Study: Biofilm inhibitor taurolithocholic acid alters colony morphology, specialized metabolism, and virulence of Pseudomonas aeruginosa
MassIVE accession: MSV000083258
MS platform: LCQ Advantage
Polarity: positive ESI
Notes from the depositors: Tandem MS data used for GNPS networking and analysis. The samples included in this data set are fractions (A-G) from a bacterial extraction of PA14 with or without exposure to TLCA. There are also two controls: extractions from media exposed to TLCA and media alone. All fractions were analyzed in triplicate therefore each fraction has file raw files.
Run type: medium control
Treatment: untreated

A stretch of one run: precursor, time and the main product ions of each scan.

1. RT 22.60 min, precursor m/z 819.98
350.44 100
428.63 13
459.98 11
491.02 13
541.01 18
624.38 36
627.30 16
661.36 20
718.19 17
757.55 44
802.26 19

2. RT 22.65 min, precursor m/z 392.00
148.97 100
166.74 57
260.40 14
278.74 78
279.86 5

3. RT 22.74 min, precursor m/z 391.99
149.00 100
162.98 5
166.75 45
260.40 16
278.71 70

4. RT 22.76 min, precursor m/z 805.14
300.54 11
413.11 100
414.07 75

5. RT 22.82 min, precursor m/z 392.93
112.31 5
148.98 100
149.97 52
166.74 57
167.74 28
180.69 4
260.68 10
261.57 14
277.93 5
278.73 33
279.76 88
280.65 6

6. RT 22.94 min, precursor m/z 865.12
316.95 7
322.92 8
334.62 33
343.69 6
348.75 5
350.53 4
352.16 9
352.80 11
363.02 7
364.54 5
366.39 18
380.43 5
394.41 6
410.94 6
425.80 8
473.86 4
474.95 100
485.34 6
489.15 4
490.90 23
491.86 23
492.66 19
504.56 6
505.20 16
506.29 89
509.28 11

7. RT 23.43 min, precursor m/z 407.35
128.64 9
148.83 100
164.57 20
165.20 26
166.81 22
167.98 27
210.86 12
260.72 5
278.72 38
366.59 18
372.11 10

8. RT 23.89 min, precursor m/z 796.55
409.44 48
697.48 75
729.82 100
796.23 44
796.91 14

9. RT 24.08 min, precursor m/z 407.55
126.45 18
128.19 28
149.01 76
164.10 29
165.18 17
166.69 6
257.92 28
260.57 62
276.79 14
278.54 100
289.66 58
377.63 5
388.69 21
390.04 19

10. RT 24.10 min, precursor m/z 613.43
264.98 54
306.83 36
354.65 5
356.29 18
360.84 15
464.22 15
464.93 100
514.24 79
518.77 17
537.82 44
575.15 23
581.35 11
589.00 27

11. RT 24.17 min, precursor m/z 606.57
307.49 6
313.80 14
329.40 7
362.74 11
369.90 31
370.77 7
380.42 4
402.47 6
410.75 9
418.44 14
426.08 37
426.83 9
436.78 4
437.49 8
438.68 13
465.21 7
478.60 5
483.04 14
483.93 6
493.48 84
494.30 7
514.03 6
549.75 100
550.67 5
594.97 68
596.06 66
596.99 6

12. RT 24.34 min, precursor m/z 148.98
62.68 6
102.11 8
116.59 100
129.89 13
131.07 5
131.94 6
134.49 34

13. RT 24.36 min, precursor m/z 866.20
317.00 4
334.50 16
348.68 8
352.28 21
366.37 11
380.60 4
394.46 4
475.05 84
489.71 8
490.74 10
491.55 9
492.25 35
505.20 9
506.22 100
507.09 8

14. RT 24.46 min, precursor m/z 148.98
92.91 22
104.78 7
114.44 8
116.63 100
121.07 24
130.21 5
132.42 6
134.47 77
148.61 18

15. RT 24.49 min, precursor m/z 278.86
112.67 7
148.92 55
162.83 8
166.69 100
204.84 23
260.89 7

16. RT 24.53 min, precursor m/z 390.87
149.03 100
162.94 5
166.74 61
180.70 7
260.34 16
278.72 75

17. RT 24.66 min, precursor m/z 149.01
72.87 10
93.37 4
101.86 7
116.63 100
119.70 7
129.67 6
148.91 11

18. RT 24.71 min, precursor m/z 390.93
112.68 5
148.96 100
163.07 4
166.74 51
180.70 8
260.51 14
278.72 68

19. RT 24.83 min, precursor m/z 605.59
313.38 10
369.75 22
385.31 5
410.06 6
419.06 6
422.25 5
425.61 32
426.26 6
437.14 7
440.35 4
464.13 5
477.72 5
478.63 4
482.79 20
483.88 9
493.27 69
514.49 6
549.35 58
595.07 100
596.02 27
605.31 7

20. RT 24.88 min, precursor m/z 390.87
112.59 6
149.02 100
162.90 6
166.75 45
180.76 6
260.39 16
278.74 58

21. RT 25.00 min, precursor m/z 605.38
306.57 11
313.75 16
366.49 5
369.45 15
384.98 4
402.18 5
409.91 7
410.65 7
418.12 8
425.11 6
425.75 32
462.95 5
464.10 14
464.91 6
482.91 22
493.17 65
514.15 7
549.17 45
549.83 5
595.02 100
596.03 8

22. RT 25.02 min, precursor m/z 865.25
334.60 19
348.68 6
352.33 14
366.43 9
379.86 9
380.55 5
475.00 84
489.32 7
490.28 9
491.77 35
492.55 7
503.29 7
504.74 10
506.22 100
683.92 4

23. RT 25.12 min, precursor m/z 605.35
313.67 10
322.02 5
361.35 5
362.58 7
368.58 5
369.74 5
380.93 6
409.94 8
414.15 5
419.06 5
425.55 45
426.30 6
436.84 7
463.71 5
477.95 6
478.59 6
482.86 6
493.11 52
549.12 30
595.07 100
595.98 7

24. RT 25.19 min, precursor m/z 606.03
278.98 5
306.95 7
313.94 14
369.62 9
370.30 5
425.55 34
426.27 12
437.06 10
477.92 5
482.89 14
493.25 69
496.28 5
514.59 5
549.39 60
594.99 100
596.01 22

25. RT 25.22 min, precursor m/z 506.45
335.24 33
336.37 16
361.81 8
365.73 100
376.02 36
379.50 48
382.08 13
390.66 18
392.81 4
393.66 25
399.72 8
425.48 25
434.52 19
439.18 28
461.06 11
463.71 14
468.11 17
468.96 33
488.22 36
489.41 32
491.42 49

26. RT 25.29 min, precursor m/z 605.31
313.14 4
369.41 23
370.86 8
384.94 10
418.71 8
425.03 20
425.73 20
436.86 10
441.62 7
446.94 8
463.20 6
464.08 7
464.72 8
477.69 7
478.44 12
482.81 26
493.10 78
513.05 5
549.19 54
558.80 5
576.50 6
595.03 100
595.93 9

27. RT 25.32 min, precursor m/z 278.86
112.34 14
148.89 39
149.52 8
166.67 100
204.83 22

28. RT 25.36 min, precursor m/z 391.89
148.98 100
166.73 54
180.62 5
259.74 4
260.40 12
278.72 76

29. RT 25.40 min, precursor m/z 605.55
201.60 6
278.57 7
306.40 6
307.10 7
329.32 8
334.67 6
351.52 5
353.79 7
362.60 13
369.83 14
380.98 7
384.70 7
410.05 6
418.65 17
425.67 59
437.32 10
440.62 12
463.62 4
464.41 10
478.14 8
482.95 30
483.97 5
493.08 72
496.51 12
549.20 73
594.97 100
596.14 16

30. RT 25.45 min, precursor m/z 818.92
337.76 38
379.37 9
414.05 17
428.18 75
445.37 15
459.77 20
475.57 15
505.93 24
506.65 5
561.50 39
571.23 14
623.17 100
634.54 12
669.42 19
701.26 11
706.19 39
737.57 19
786.62 27
814.30 16

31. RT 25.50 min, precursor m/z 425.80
300.72 27
351.64 44
363.23 33
380.06 100
400.84 26
407.55 27
409.00 26

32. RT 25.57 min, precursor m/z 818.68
339.54 24
388.11 35
471.70 61
507.66 47
509.35 32
549.49 16
563.27 38
594.98 76
653.16 11
667.74 19
671.00 42
673.69 40
687.41 14
694.18 37
701.88 12
732.93 100
761.28 23
770.19 60
786.47 16
799.68 68
815.50 21

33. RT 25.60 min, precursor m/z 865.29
334.61 18
348.84 7
351.15 6
352.40 15
362.69 8
366.45 11
380.03 8
380.70 9
394.76 4
474.96 75
489.65 8
491.15 11
491.95 22
492.55 11
504.44 5
505.24 13
506.33 100
707.02 4

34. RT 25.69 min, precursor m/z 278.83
148.81 29
150.76 5
166.72 100
180.66 6
219.82 13
233.47 5

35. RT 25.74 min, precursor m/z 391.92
148.95 100
162.98 5
166.73 54
180.77 4
259.73 5
260.47 14
278.04 4
278.76 69

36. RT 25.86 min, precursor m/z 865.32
308.55 4
316.90 5
334.55 36
348.75 17
352.06 25
362.86 7
366.24 19
367.09 4
377.49 4
379.68 15
394.51 6
475.03 100
483.75 7
488.27 7
489.94 9
490.90 9
491.83 58
492.55 24
496.10 6
504.07 10
504.91 8
505.85 62
506.54 92
698.51 5
707.39 6
865.56 7

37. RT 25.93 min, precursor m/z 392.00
148.97 100
149.63 5
163.00 5
166.74 59
180.66 5
260.55 20
278.73 76

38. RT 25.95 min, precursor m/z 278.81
148.99 52
166.71 100
261.09 13
263.72 6
278.95 26

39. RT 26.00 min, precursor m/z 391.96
112.60 5
148.99 100
166.74 49
180.75 8
260.45 21
278.74 69

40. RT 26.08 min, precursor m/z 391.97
148.97 100
166.77 47
180.76 4
260.49 14
278.73 55
